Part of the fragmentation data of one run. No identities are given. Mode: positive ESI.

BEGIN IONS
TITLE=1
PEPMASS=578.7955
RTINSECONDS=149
70.0065 17
129.0586 10
171.0415 12
217.0914 100
226.0933 11
244.1064 8
260.1030 25
428.2047 14
429.2039 9
466.2625 13
467.2637 9
469.2025 10
576.2784 9
578.7998 18
END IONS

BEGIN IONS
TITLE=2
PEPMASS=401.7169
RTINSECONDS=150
70.0064 30
84.0262 33
129.0602 43
130.0074 31
136.0347 51
147.0377 52
181.1021 25
183.1167 17
227.0763 22
233.1066 29
244.1060 100
261.1017 19
281.1779 18
299.1896 49
END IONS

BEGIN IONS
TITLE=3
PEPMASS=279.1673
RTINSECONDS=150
70.0065 13
84.0270 31
86.0432 19
98.9252 26
116.0253 44
116.9405 10
129.0597 100
130.0627 10
183.1176 8
194.9841 8
210.1324 11
212.1102 8
230.1251 21
256.1439 19
END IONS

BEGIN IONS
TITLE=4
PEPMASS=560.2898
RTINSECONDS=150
70.0067 9
86.0425 13
129.0600 15
155.0440 9
171.0419 9
203.0735 39
217.0914 100
218.0935 10
230.1238 15
231.0722 54
232.0743 10
256.1422 8
329.2025 15
442.2978 7
END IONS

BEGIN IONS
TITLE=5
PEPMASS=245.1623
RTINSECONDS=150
83.9899 25
86.0429 100
87.0465 10
110.0224 7
120.0356 9
157.0519 17
167.0379 20
168.0457 10
170.0612 13
171.0701 11
172.0779 38
182.0650 29
183.0681 8
185.9636 9
END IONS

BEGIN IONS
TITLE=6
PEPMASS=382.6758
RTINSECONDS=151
70.0071 23
83.9904 14
110.0248 23
129.0594 17
136.0359 15
147.0734 25
155.0466 19
167.0458 43
185.0616 14
195.0476 22
196.0306 19
217.1062 17
244.1410 100
259.0582 14
END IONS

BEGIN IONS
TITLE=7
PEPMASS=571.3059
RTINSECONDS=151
86.0431 18
129.0591 23
143.0415 32
155.0434 22
171.0420 53
215.1126 30
230.0886 54
243.1070 20
245.1063 18
247.1044 19
260.1000 22
286.0840 51
417.1909 100
428.2018 26
END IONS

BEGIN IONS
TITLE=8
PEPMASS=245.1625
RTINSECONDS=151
83.9901 15
86.0429 100
87.0458 21
110.0234 17
120.0353 15
130.0212 21
157.0520 28
168.0444 27
171.0715 31
172.0791 46
182.0650 40
182.9747 16
185.9609 27
200.9848 14
END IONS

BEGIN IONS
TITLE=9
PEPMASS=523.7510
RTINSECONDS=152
70.0064 18
86.0433 23
110.0243 44
129.0582 35
155.0464 13
171.0420 14
201.0945 27
217.0907 100
227.0856 41
229.0921 22
244.0702 16
244.1041 25
245.0897 50
314.1535 17
END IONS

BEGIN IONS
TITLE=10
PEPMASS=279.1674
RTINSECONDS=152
84.0270 23
86.0427 13
98.9250 75
116.0236 29
116.9395 33
129.0597 100
134.9566 17
158.9612 9
176.9578 20
194.9698 29
212.1104 12
212.9800 8
230.1228 15
256.1417 18
END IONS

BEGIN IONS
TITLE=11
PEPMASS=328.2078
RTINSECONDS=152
70.0066 37
72.0231 14
83.9899 6
86.0435 18
110.0245 12
116.0250 7
129.0599 9
130.0435 6
169.0989 18
183.1162 12
185.1326 10
229.1293 100
230.1338 12
244.1419 6
END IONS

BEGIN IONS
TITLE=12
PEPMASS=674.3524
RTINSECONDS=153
147.0379 10
227.0763 3
233.1035 13
244.1055 100
245.1079 10
261.1017 9
268.1447 6
407.1836 5
504.2417 20
505.2443 6
END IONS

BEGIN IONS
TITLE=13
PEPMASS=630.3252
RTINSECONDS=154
129.0597 5
147.0378 14
227.0774 5
240.1108 8
244.1058 100
245.1089 15
337.1728 3
369.1802 8
387.1914 8
391.1874 11
484.2499 4
630.3262 29
END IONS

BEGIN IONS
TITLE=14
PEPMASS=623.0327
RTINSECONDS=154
289.9253 5
331.9379 8
351.9469 5
353.9412 4
393.9602 15
413.9673 10
415.9638 9
455.9810 16
475.9886 18
477.9834 30
540.0031 78
541.0044 9
558.0151 31
623.0323 100
END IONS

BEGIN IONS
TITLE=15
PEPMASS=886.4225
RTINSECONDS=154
244.1044 10
324.1395 23
409.2348 7
437.2322 14
522.2164 10
540.2297 7
551.2806 7
573.2850 7
635.3029 7
653.3156 17
670.3410 100
671.3437 37
672.3442 10
886.4194 35
END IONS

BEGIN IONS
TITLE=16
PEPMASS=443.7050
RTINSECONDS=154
86.0434 50
102.0063 44
110.0247 50
129.0605 36
155.0442 30
171.0421 34
199.0412 38
203.0732 64
217.0547 100
227.0763 55
235.0940 32
245.0550 43
253.1080 30
324.1388 75
END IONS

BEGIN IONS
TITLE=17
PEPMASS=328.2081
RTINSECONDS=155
70.0073 74
72.0238 12
83.9908 15
84.0267 16
86.0428 35
110.0252 13
129.0605 11
132.0609 9
169.0989 64
170.1007 9
183.1150 13
210.9419 11
215.1119 56
229.1281 100
END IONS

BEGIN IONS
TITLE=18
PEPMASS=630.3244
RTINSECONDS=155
129.0596 7
147.0374 17
227.0767 5
240.1102 9
244.1057 100
245.1079 15
359.1956 4
369.1794 7
387.1922 9
391.1878 10
484.2493 4
630.3249 27
END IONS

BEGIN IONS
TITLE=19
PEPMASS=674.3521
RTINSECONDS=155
147.0380 11
171.0796 3
227.0768 3
233.1029 14
244.1055 100
245.1085 12
261.1013 12
268.1446 6
407.1835 6
504.2405 18
505.2445 7
END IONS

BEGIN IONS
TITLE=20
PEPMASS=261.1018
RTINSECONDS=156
86.0066 14
98.9253 100
114.0080 14
116.9407 53
120.0357 72
134.9560 22
152.9676 8
158.9603 7
170.0332 33
170.0628 7
182.9727 6
194.9845 7
200.9868 8
261.1040 10
END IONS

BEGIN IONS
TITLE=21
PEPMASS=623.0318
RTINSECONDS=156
289.9226 5
331.9393 7
351.9475 6
393.9592 14
413.9675 8
415.9632 11
455.9812 10
457.9776 4
475.9866 16
477.9835 27
540.0032 77
541.0070 8
558.0137 30
623.0326 100
END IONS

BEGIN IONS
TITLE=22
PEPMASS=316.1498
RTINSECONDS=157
70.0066 13
104.0045 5
112.0407 9
149.0212 7
157.0724 4
183.0918 10
195.0444 3
200.1207 20
213.0590 13
227.0887 8
229.1294 9
255.0866 10
272.1151 100
273.1181 13
END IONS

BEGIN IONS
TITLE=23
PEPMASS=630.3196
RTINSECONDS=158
70.0071 13
147.0367 14
227.0856 18
229.1299 41
244.1058 100
245.1074 14
255.0860 30
272.1151 31
375.1701 11
391.1872 12
403.1653 11
518.2362 27
614.2973 26
630.3256 25
END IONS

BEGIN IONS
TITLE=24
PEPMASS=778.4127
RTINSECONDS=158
127.0443 9
155.0441 15
187.0767 5
268.1093 6
325.1349 7
357.1628 13
394.2346 6
422.2304 10
454.2227 58
455.2249 16
511.2484 29
512.2516 9
592.3067 8
778.4152 100
END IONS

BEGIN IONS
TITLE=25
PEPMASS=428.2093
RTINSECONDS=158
70.0064 53
101.0221 54
110.0238 50
183.1167 36
217.0903 90
235.0934 39
252.0555 39
269.0855 89
296.1439 46
302.1292 46
363.1666 38
380.1602 100
380.6638 43
397.1559 79
END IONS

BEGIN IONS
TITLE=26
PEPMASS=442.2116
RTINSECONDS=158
86.0434 59
110.0246 87
116.0246 56
129.0596 61
140.0308 51
155.0441 45
183.1162 54
187.0758 63
203.0748 100
217.0543 75
235.0933 50
245.0526 92
253.1067 46
357.1674 43
END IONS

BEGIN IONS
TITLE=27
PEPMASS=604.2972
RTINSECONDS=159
136.0348 52
169.0991 58
197.0986 64
227.0771 78
233.1031 65
261.1014 100
262.1045 17
326.1562 90
360.1792 39
441.2265 30
461.2336 16
489.2296 73
490.2331 22
604.2981 57
END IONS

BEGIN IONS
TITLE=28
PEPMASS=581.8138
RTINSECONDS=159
143.0418 12
143.0786 38
155.0440 19
171.0423 31
183.1173 27
268.1075 14
353.2044 33
411.7186 37
412.2192 20
438.2261 12
496.7585 100
497.2594 58
497.7584 21
555.2876 37
END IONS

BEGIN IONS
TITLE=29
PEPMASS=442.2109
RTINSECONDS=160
83.9903 32
86.0429 36
102.0059 50
110.0243 100
116.0252 68
129.0597 43
140.0304 46
185.0601 30
203.0738 98
217.0541 70
227.0410 39
235.0940 42
245.0536 83
253.1069 41
END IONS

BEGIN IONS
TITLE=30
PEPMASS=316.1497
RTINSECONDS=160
70.0064 14
98.9254 6
104.9856 5
112.0407 13
149.0222 25
183.0921 11
194.9701 8
200.1203 18
213.0617 6
227.0882 9
229.1275 7
255.0885 11
272.1154 100
273.1182 16
END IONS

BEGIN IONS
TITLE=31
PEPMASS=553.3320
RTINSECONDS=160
70.0066 9
120.0360 12
129.0604 4
136.0341 16
147.0374 22
183.1171 17
211.1152 25
212.1199 5
227.0780 5
244.1059 100
245.0907 51
246.0913 5
283.1243 7
553.3313 10
END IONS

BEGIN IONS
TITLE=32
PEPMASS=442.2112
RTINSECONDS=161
83.9905 44
86.0432 54
102.0059 51
110.0241 100
116.0253 55
129.0598 56
140.0307 45
173.0583 58
199.0424 35
203.0739 100
217.0545 65
235.0934 40
245.0532 83
253.1070 44
END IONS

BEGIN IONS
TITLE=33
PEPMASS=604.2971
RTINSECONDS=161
116.0241 16
136.0347 53
169.0987 58
197.0983 54
227.0772 60
229.0904 16
233.1034 74
261.1015 100
326.1546 79
360.1803 32
441.2255 27
489.2290 68
490.2319 19
604.2979 48
END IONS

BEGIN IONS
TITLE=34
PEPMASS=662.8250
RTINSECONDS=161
110.0240 34
116.0258 28
185.0611 15
203.0738 99
204.0764 19
217.0893 14
231.0731 57
245.0538 33
253.1049 33
314.1545 29
346.1095 35
494.2652 14
605.2954 17
662.8252 100
END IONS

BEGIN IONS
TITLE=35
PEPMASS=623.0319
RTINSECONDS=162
289.9229 4
331.9384 7
351.9443 6
393.9583 14
413.9669 10
415.9633 12
455.9800 14
457.9788 4
475.9883 18
477.9826 29
540.0027 76
541.0040 9
558.0148 30
623.0324 100
END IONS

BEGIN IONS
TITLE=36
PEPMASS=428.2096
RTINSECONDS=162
70.0068 36
110.0248 30
116.0255 36
120.0356 89
136.0348 100
217.0905 36
266.1033 23
269.0870 55
283.1245 48
296.1422 24
302.1261 26
363.1649 26
380.1622 49
397.1553 32
END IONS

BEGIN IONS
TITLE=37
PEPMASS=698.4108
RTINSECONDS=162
171.0782 10
183.1182 29
211.1162 47
217.0913 69
268.1440 30
294.1648 24
312.1760 100
313.1788 22
318.1512 37
383.2155 12
482.2923 28
483.2952 14
528.3006 49
529.2994 20
END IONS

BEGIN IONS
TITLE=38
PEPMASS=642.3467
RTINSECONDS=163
70.0065 10
115.0410 15
143.0786 7
198.0940 25
226.0928 88
227.0958 12
258.0867 8
355.1489 42
356.1506 9
357.1645 16
375.1762 11
455.2085 16
472.2350 100
473.2376 24
END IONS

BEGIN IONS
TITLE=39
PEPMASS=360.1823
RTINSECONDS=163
70.0062 26
86.0428 14
104.0047 19
116.0256 8
120.0366 31
129.0589 6
141.0630 8
166.0512 10
169.0990 20
213.0947 17
217.1048 9
229.0922 6
229.1293 100
230.1308 11
END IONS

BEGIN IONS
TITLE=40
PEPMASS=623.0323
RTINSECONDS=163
331.9393 7
351.9443 5
393.9603 13
413.9677 9
415.9623 8
455.9799 14
457.9767 4
475.9877 15
477.9832 28
478.9793 4
540.0027 74
541.0058 9
558.0164 24
623.0321 100
END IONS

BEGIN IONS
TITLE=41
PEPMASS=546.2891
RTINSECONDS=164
70.0066 21
86.0434 10
116.0251 18
136.0350 15
143.0792 17
215.1126 10
216.0718 8
233.1035 100
234.1065 20
261.1014 59
262.1043 10
268.1452 9
279.1143 22
376.1744 25
END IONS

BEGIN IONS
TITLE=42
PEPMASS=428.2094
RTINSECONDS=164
70.0070 63
110.0243 38
120.0361 52
136.0346 100
217.0929 76
269.0862 84
296.1286 87
316.1533 44
318.1422 55
337.6659 91
375.6625 41
380.1581 70
397.1559 50
426.1888 48
END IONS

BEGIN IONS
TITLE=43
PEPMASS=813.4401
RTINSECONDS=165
183.1168 19
211.1157 37
217.0916 49
244.1057 20
294.1630 18
312.1758 91
313.1776 16
318.1500 50
383.1827 14
528.2995 100
529.3020 30
597.3237 54
598.3278 18
813.4409 20
END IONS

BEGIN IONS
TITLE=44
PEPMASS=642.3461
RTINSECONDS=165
70.0064 11
115.0398 13
198.0936 22
217.0915 9
226.0928 79
227.0962 9
314.1539 11
355.1488 41
356.1522 10
357.1625 13
375.1755 10
455.2079 16
472.2344 100
473.2368 27
END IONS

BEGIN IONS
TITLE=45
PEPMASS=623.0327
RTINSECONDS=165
289.9242 5
331.9399 6
351.9447 4
393.9606 11
413.9668 11
415.9639 11
455.9810 12
475.9879 18
477.9829 30
540.0035 77
541.0042 10
558.0150 28
559.0181 4
623.0320 100
END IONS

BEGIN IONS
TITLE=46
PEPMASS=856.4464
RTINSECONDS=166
186.0923 7
214.0903 8
284.1042 46
369.2012 17
397.1977 45
398.2027 8
496.2726 24
497.2779 7
610.3194 11
643.3309 100
644.3334 33
645.3372 7
709.3901 7
856.4470 22
END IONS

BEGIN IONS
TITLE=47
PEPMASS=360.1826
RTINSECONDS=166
70.0066 40
86.0435 44
104.0041 22
104.9853 12
110.0224 14
116.0247 29
120.0353 52
141.0613 14
166.0517 15
181.0660 12
201.0936 36
213.0953 25
229.1292 100
292.9676 13
END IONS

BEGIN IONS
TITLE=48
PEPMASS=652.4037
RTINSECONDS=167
147.0376 9
169.0990 14
185.1331 6
197.0986 11
213.1324 12
227.0774 3
244.1055 100
245.1083 13
310.1960 17
311.1995 3
381.2762 3
409.2713 6
440.2428 15
441.2464 4
END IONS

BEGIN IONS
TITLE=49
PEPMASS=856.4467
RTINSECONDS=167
186.0916 8
284.1049 54
285.1071 8
369.2008 21
397.1972 52
398.2032 13
496.2731 24
610.3192 14
611.3171 6
643.3301 100
644.3345 35
645.3340 9
709.3892 7
856.4483 18
END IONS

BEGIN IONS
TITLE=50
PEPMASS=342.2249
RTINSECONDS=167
70.0067 33
84.0274 10
86.0430 23
98.0098 4
110.0245 27
120.0365 9
129.0599 7
183.1175 20
211.1155 5
229.1291 100
230.1333 10
244.1422 4
323.1562 7
326.1323 10
END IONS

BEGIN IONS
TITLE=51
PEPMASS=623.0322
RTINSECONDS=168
289.9244 5
331.9391 10
351.9460 6
353.9416 5
393.9587 13
413.9688 10
415.9619 10
455.9792 13
475.9882 19
477.9837 29
540.0031 78
541.0048 10
558.0149 30
623.0319 100
END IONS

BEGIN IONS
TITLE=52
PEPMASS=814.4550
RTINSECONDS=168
217.0919 9
229.1270 10
244.1051 100
245.1081 11
291.1558 9
293.1646 12
312.1745 8
321.1633 23
440.2406 43
487.2860 14
517.3004 24
528.2974 15
597.3187 8
760.4277 12
END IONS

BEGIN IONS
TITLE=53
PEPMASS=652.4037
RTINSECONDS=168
70.0070 3
147.0377 12
169.0988 16
185.1327 8
197.0981 11
213.1321 13
244.1054 100
245.1086 12
310.1957 16
311.1992 3
409.2715 4
440.2430 11
END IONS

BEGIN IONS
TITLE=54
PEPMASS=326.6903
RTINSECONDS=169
70.0064 31
72.0227 16
86.0431 22
130.0073 23
147.0373 47
169.0984 49
185.1326 47
197.0980 18
211.1154 9
213.1322 25
227.0767 25
244.1054 100
245.1080 11
310.1959 9
END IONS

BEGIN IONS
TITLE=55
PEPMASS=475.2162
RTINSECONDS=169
70.0065 11
86.0427 3
104.0045 4
153.0276 4
159.0224 5
171.0423 29
172.0438 3
183.1173 7
219.0530 21
220.0572 4
229.1291 100
230.1317 15
247.0524 3
END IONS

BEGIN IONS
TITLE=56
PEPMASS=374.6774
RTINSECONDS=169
70.0069 20
86.0428 15
116.0250 12
120.0360 37
129.0592 14
130.0437 12
147.0745 32
167.0467 75
185.0605 43
217.1057 29
226.1287 11
233.0697 22
233.1390 16
244.1420 100
END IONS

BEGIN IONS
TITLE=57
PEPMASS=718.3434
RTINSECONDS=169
102.0064 8
110.0246 24
116.0256 9
244.1050 20
245.0543 12
253.1088 10
341.1685 100
342.1725 21
457.1501 10
475.2371 7
488.2437 11
586.2006 6
660.8088 12
718.3423 37
END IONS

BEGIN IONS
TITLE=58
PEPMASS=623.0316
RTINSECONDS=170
289.9257 5
331.9395 8
351.9464 5
393.9602 16
413.9696 11
415.9637 10
455.9806 14
475.9877 15
477.9834 28
478.9789 5
540.0023 80
541.0063 8
558.0132 27
623.0318 100
END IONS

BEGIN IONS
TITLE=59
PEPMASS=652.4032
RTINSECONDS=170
70.0063 5
147.0373 10
169.0995 19
185.1327 8
197.0992 12
213.1320 12
227.0768 3
229.1280 8
244.1057 100
245.1080 10
310.1950 11
337.0900 5
409.2743 3
440.2438 11
END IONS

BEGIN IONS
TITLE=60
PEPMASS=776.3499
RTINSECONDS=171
136.0343 26
203.0737 100
204.0771 10
225.0967 11
340.1364 64
341.1408 12
366.1547 12
383.1815 25
384.1842 7
411.1779 71
412.1805 19
546.2547 11
574.2510 14
575.2559 6
END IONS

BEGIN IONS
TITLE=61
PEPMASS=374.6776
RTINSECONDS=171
70.0067 17
86.0432 40
116.0248 44
120.0355 88
129.0603 18
147.0736 20
167.0467 53
185.0600 28
215.1130 15
217.1066 25
233.0699 20
233.1396 38
243.1108 24
244.1420 100
END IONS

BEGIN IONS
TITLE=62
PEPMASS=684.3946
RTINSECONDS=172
86.0430 10
133.0191 4
185.1321 4
213.0594 7
215.1118 16
230.0880 100
231.0912 11
243.1101 90
244.1131 11
329.1664 8
356.2051 47
357.2089 10
427.2843 6
455.2803 11
END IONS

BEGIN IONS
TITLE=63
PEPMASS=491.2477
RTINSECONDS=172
70.0067 17
120.0363 16
136.0348 41
199.0779 20
217.1062 11
227.0769 28
229.0931 16
229.1291 100
230.1320 16
235.1190 17
245.1040 9
344.1684 28
345.1709 6
491.2448 7
END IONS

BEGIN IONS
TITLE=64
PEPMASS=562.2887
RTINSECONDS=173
70.0070 7
104.0043 13
130.0439 5
175.0749 11
185.0600 22
203.0732 15
229.0749 3
229.1292 100
230.1319 14
316.1180 4
360.1850 6
END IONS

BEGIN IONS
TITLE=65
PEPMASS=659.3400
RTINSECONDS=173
70.0068 6
169.0627 4
171.0769 6
217.1061 25
245.0902 100
246.0938 12
268.1439 11
387.2274 4
392.1707 5
415.2253 3
489.2296 18
490.2354 5
659.3418 4
END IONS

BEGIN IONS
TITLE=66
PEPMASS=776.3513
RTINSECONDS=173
136.0340 58
171.0419 17
203.0725 100
229.1266 29
340.1368 80
341.1451 17
343.1799 15
366.1529 18
383.1876 22
411.1802 90
412.1800 20
574.2474 18
676.2949 18
776.3612 51
END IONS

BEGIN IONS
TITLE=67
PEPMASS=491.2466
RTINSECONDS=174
70.0066 26
120.0365 32
136.0347 43
199.0782 39
217.1066 22
227.0771 44
229.0929 34
229.1295 100
230.1332 13
235.1192 13
245.1046 21
247.1051 11
344.1684 50
491.2459 11
END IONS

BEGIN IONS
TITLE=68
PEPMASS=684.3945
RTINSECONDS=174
86.0431 7
133.0190 4
185.1335 5
213.0595 6
215.1117 12
230.0880 100
231.0914 13
243.1099 91
244.1138 14
329.1671 8
356.2056 49
357.2086 12
427.2819 6
455.2792 8
END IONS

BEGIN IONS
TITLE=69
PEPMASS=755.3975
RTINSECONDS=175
86.0429 8
184.0756 16
212.0755 72
213.0780 8
229.1295 100
230.1326 15
316.1344 10
343.1843 10
413.1945 9
423.2165 7
440.2431 86
441.2463 21
527.2428 9
755.3984 10
END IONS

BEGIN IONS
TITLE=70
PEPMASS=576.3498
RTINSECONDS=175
110.0243 39
116.0249 13
178.1003 14
183.1172 58
211.1161 78
223.1290 100
224.1324 14
229.1292 11
251.1272 82
252.1297 14
326.1925 41
327.1958 9
461.2813 13
576.3480 20
END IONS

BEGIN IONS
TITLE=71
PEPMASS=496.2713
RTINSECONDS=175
70.0063 46
86.0425 22
120.0360 19
129.0590 22
136.0334 19
183.0435 23
183.1180 100
184.1210 17
229.1299 14
238.0945 13
266.0926 67
319.0789 15
351.1891 65
352.1901 21
END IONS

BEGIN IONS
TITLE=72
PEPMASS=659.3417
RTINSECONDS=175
70.0059 8
86.0430 10
136.0374 5
155.0458 6
217.1064 21
229.1296 7
245.0904 100
246.0924 16
268.1438 10
392.1703 9
489.2306 14
490.2357 7
657.3315 5
659.3491 5
END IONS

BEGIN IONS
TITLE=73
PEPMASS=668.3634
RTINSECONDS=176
70.0067 6
167.0467 6
184.0761 12
195.0462 6
201.0939 11
212.0751 57
213.0778 6
229.1291 100
230.1325 13
309.1312 7
326.1554 7
343.1833 9
440.2433 43
441.2462 10
END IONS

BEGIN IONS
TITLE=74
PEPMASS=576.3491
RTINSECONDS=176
110.0240 40
116.0251 15
178.1010 17
183.1171 57
211.1161 68
212.1194 10
223.1289 100
224.1320 14
229.1290 13
251.1274 75
252.1305 11
326.1926 38
461.2813 12
576.3503 18
END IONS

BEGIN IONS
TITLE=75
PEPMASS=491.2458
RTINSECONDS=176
70.0063 46
120.0362 66
136.0344 38
199.0777 55
213.0959 15
217.1062 32
227.0769 63
229.0940 38
229.1289 100
245.1048 34
247.1075 16
344.1688 87
345.1697 18
491.2501 19
END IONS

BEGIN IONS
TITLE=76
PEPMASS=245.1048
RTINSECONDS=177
70.0069 20
98.0091 25
99.0119 5
103.0054 8
120.0363 100
121.0413 5
131.0085 5
153.0284 13
154.0366 83
172.0784 17
182.9740 6
185.9615 4
200.9921 5
245.1047 10
END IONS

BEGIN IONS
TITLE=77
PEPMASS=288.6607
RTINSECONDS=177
70.0064 16
86.0426 7
110.0243 100
111.0276 8
116.0251 32
138.0260 5
178.1002 46
179.1059 5
183.1168 3
206.1000 5
223.1289 64
224.1312 7
251.1274 26
252.1291 5
END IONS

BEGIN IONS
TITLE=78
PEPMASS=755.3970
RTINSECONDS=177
70.0054 8
86.0420 11
171.0433 13
184.0777 13
212.0754 88
226.0924 11
229.1294 86
230.1326 17
244.1053 26
316.1353 10
413.1928 9
440.2426 100
441.2444 23
527.2405 9
END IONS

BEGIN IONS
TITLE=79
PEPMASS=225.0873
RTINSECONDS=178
157.0392 3
167.0257 2
168.0329 2
183.0513 2
208.0580 2
209.0549 2
210.0620 42
211.0649 5
225.0875 100
END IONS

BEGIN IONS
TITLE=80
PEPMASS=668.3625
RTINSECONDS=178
70.0067 6
167.0460 6
184.0754 11
201.0946 9
212.0754 54
213.0791 6
229.1290 100
230.1322 11
309.1300 7
326.1557 7
343.1854 7
423.2175 4
440.2435 39
441.2450 10
END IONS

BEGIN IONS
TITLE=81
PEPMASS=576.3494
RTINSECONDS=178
110.0243 34
116.0252 14
138.0246 9
178.1019 20
183.1171 61
211.1159 68
223.1291 100
224.1318 14
229.1296 22
251.1279 75
252.1296 11
326.1913 37
461.2799 12
576.3490 16
END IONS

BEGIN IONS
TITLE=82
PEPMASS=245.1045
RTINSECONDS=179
70.0056 18
98.0093 17
98.9243 10
101.9006 11
118.9731 13
120.0369 66
120.9319 10
153.0271 13
154.0364 100
158.9692 11
168.8861 13
182.9756 12
185.9606 21
200.9877 19
END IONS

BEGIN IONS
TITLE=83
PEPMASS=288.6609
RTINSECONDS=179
70.0062 17
86.0428 19
110.0241 100
111.0274 10
116.0245 48
120.0364 7
138.0238 6
178.1012 46
179.1054 10
206.1015 8
223.1292 84
224.1312 9
251.1272 36
252.1311 9
END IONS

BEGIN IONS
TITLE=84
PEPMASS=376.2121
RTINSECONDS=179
70.0068 16
120.0362 54
121.0388 6
183.1162 7
217.1071 9
229.1293 100
230.1326 10
245.1047 3
END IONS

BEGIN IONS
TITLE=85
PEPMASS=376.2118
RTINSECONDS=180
70.0063 27
86.0421 3
103.0054 5
120.0361 64
121.0401 5
183.1176 6
217.1058 6
229.1290 100
230.1313 10
245.1046 5
END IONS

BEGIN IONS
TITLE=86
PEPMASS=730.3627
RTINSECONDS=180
70.0063 8
147.0743 11
217.1068 23
226.1286 14
244.1417 100
245.1044 7
245.1446 15
340.1179 21
341.1203 5
391.2231 6
459.2021 6
488.2825 15
489.2845 5
730.3619 96
END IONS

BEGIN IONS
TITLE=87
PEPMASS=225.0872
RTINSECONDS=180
101.8997 1
130.0221 2
140.0089 2
157.0393 3
167.0269 2
168.0302 2
183.0551 2
184.0552 2
209.0543 3
210.0619 45
211.0635 4
225.0875 100
END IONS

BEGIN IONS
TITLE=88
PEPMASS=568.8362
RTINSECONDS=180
70.0069 6
129.0592 6
133.0191 5
198.0940 3
213.0584 10
226.0924 14
230.0880 100
231.0912 10
339.1876 10
468.2382 20
469.2440 6
END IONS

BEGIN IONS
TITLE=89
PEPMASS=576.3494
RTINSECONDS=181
110.0245 36
116.0253 17
138.0252 12
183.1171 69
211.1164 64
212.1207 17
223.1287 100
224.1294 18
229.1304 26
251.1273 93
252.1315 14
326.1930 42
461.2817 20
576.3521 23
END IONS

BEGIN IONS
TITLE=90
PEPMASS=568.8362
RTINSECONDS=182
70.0065 6
86.0437 3
129.0603 7
133.0191 7
213.0597 12
226.0926 17
230.0881 100
231.0915 13
329.1660 5
339.1885 12
468.2392 23
469.2421 5
END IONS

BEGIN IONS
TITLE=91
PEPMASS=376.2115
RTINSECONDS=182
70.0067 20
86.0430 3
120.0362 55
121.0398 5
183.1177 7
217.1069 8
229.1293 100
230.1321 12
245.1058 4
END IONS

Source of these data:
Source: Bacteroides thetaiotaomicron
MS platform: impact HD
Treatment: chemical mixture
Time: 48 h
Medium: diluted BHI
Extract: 50% methanol-water
Strain: VPI-5482
Setting: anaerobic
Dataset: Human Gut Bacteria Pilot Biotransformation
